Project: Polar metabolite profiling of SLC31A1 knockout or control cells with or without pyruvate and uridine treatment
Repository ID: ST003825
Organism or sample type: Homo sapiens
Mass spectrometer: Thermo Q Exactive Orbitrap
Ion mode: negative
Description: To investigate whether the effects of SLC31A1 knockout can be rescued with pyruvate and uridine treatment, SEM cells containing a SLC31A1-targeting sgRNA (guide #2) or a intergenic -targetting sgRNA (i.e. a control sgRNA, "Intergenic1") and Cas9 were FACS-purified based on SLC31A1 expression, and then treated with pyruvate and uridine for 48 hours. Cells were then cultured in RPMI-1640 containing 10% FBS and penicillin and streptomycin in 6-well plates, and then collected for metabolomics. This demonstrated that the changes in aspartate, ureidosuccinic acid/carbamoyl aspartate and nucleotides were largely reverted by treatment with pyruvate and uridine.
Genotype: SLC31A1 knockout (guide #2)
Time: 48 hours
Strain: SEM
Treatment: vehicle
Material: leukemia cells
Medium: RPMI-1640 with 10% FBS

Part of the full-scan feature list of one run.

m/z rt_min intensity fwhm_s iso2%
559.098 9.89 1.5e5 10 -
617.033 9.89 1.5e5 6 -
285.026 9.89 1.4e5 15 -
515.056 9.89 1.3e5 8 -
142.015 9.89 1.3e5 6 -
201.041 9.89 1.3e5 9 -
635.046 9.89 1.2e5 6 -
454.092 9.89 1.2e5 36 -
599.022 9.89 1.2e5 4 -
433.062 9.89 1.2e5 12 -
331.031 9.89 1.1e5 14 -
155.035 9.89 9.6e4 7 -
520.991 9.89 9.4e4 9 -
510.077 9.89 9.1e4 4 -
504.008 9.89 8.5e4 12 -
397.044 9.89 8.5e4 12 -
381.013 9.89 8.2e4 7 -
231.015 9.89 7.9e4 10 -
319.068 9.89 7.4e4 13 -
405.029 9.91 1.6e5 20 -
294.050 9.91 4.8e5 10 -
257.982 9.91 4.5e5 3 -
152.981 9.91 3.6e5 27 -
118.023 9.91 2.8e5 12 -
380.052 9.91 2.2e5 3 -
102.028 9.91 1.9e5 31 -
86.033 9.91 1.4e5 18 -
181.015 9.91 1.2e5 6 -
446.076 9.91 1.2e5 10 -
281.028 9.91 1.1e5 16 -
84.009 9.91 1.0e5 48 -
374.042 9.91 1.0e5 4 -
368.010 9.91 1.0e5 15 -
259.985 9.91 1.0e5 4 -
108.992 9.91 9.6e4 13 -
351.057 9.91 9.0e4 3 -
89.013 9.91 8.4e4 12 -
379.966 9.91 7.9e4 12 -
365.995 9.91 7.9e4 6 -
371.047 9.91 7.8e4 9 -
302.534 9.93 5.4e5 12 -
607.079 9.94 5.5e5 12 -
112.988 9.94 5.1e5 38 -
131.024 9.94 3.7e5 19 -
232.055 9.94 2.1e5 7 -
130.051 9.94 1.7e5 7 -
191.089 9.94 1.2e5 7 -
140.983 9.94 1.1e5 27 -
160.025 9.94 1.1e5 13 -
315.036 9.94 8.8e4 15 -
427.110 9.94 7.4e4 9 -
361.019 9.96 1.0e5 7 -
320.063 9.96 5.6e5 31 -
76.970 9.96 4.9e5 109 -
174.013 9.96 1.4e5 15 -
454.572 9.96 1.0e5 6 -
336.106 9.96 1.0e5 4 -
258.039 9.98 1.1e5 11 -
231.051 9.99 1.6e6 10 -
424.043 9.99 6.2e5 8 -
153.990 9.99 1.5e5 10 -
107.999 9.99 9.3e4 7 -
541.085 9.99 9.0e4 15 -
253.050 9.99 8.0e4 9 -
582.110 9.99 7.8e4 10 -
406.032 10.01 5.6e5 10 -
440.999 10.01 1.9e5 9 -
201.004 10.01 1.0e6 20 -
417.053 10.01 5.1e5 14 -
613.144 10.01 1.6e5 9 -
755.081 10.01 1.6e5 12 -
656.027 10.01 1.4e5 13 -
321.066 10.01 1.2e5 21 -
189.021 10.01 1.2e5 12 -
199.025 10.01 9.7e4 6 -
233.011 10.01 9.5e4 11 -
377.035 10.03 1.1e5 10 -
399.042 10.04 6.0e5 14 -
634.048 10.04 4.1e5 12 -
251.041 10.04 1.8e5 32 -
549.094 10.04 1.5e5 14 -
283.067 10.04 1.4e5 18 -
421.025 10.04 1.4e5 14 -
151.051 10.04 1.2e5 29 -
146.025 10.04 1.1e5 42 -
128.007 10.04 1.0e5 12 -
99.020 10.04 8.9e4 6 -
74.991 10.04 7.5e4 14 -
257.982 10.06 6.0e5 3 -
228.997 10.06 5.5e5 15 -
76.012 10.06 4.0e5 14 -
118.999 10.06 3.1e5 15 -
175.033 10.06 1.7e5 6 -
154.003 10.06 1.6e5 29 -
294.084 10.06 1.3e5 32 -
276.073 10.06 1.1e5 4 -
338.074 10.06 1.1e5 4 -
199.171 10.06 1.1e5 44 -
138.986 10.06 1.0e5 15 -
183.030 10.06 9.6e4 21 -
